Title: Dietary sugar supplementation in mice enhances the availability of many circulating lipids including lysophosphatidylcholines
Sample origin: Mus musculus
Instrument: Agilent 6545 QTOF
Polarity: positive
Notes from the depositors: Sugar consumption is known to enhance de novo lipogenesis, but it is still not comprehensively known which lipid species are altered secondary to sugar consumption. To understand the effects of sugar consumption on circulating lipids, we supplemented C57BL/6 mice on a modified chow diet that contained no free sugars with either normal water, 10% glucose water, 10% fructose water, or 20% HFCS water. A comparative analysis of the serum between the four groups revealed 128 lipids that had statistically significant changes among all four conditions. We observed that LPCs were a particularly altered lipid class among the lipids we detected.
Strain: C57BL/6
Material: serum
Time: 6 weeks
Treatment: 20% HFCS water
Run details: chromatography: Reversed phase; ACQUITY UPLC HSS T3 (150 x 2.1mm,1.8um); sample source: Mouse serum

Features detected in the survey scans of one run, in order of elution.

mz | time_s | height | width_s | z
1012.7 | 605 | 3.6e2 | 41 | -
496.4 | 607 | 3.5e2 | 5 | -
792.1 | 607 | 1.5e3 | 6 | 1
791.6 | 608 | 2.2e3 | 6 | 1
593.4 | 608 | 4.3e2 | 10 | -
703.5 | 608 | 4.2e2 | 8 | -
656.5 | 608 | 2.1e3 | 5 | 1
533.7 | 608 | 6.1e2 | 7 | -
704.5 | 608 | 3.7e2 | 20 | -
563.6 | 609 | 6.1e2 | 17 | -
534.1 | 609 | 6.3e2 | 6 | -
453.4 | 609 | 4.3e2 | 2 | -
409.3 | 610 | 1.2e3 | 4 | 1
453.3 | 610 | 7.0e2 | 3 | -
257.2 | 610 | 4.5e2 | 4 | -
431.3 | 610 | 1.4e3 | 5 | 1
656.5 | 611 | 1.4e3 | 2 | -
278.2 | 611 | 4.5e2 | 6 | -
770.1 | 612 | 2.3e3 | 6 | 1
263.3 | 612 | 9.2e2 | 4 | -
430.4 | 612 | 8.9e2 | 12 | -
456.8 | 612 | 4.2e2 | 19 | -
1166.7 | 612 | 3.9e2 | 7 | -
281.3 | 612 | 3.9e2 | 11 | -
769.6 | 612 | 2.5e3 | 6 | 1
594.8 | 612 | 1.7e3 | 20 | -
616.8 | 612 | 1.2e3 | 89 | -
748.8 | 612 | 8.0e2 | 11 | -
458.4 | 612 | 7.6e2 | 6 | -
519.0 | 612 | 6.5e2 | 6 | -
610.8 | 612 | 6.2e2 | 11 | -
301.2 | 612 | 5.9e2 | 10 | -
924.8 | 612 | 5.2e2 | 9 | -
726.9 | 612 | 4.4e2 | 16 | -
1144.7 | 612 | 4.3e2 | 13 | -
265.3 | 613 | 5.5e2 | 14 | -
434.8 | 613 | 5.1e2 | 35 | -
968.8 | 613 | 7.5e2 | 10 | -
295.2 | 613 | 4.0e2 | 4 | -
256.3 | 614 | 2.7e3 | 11 | 1
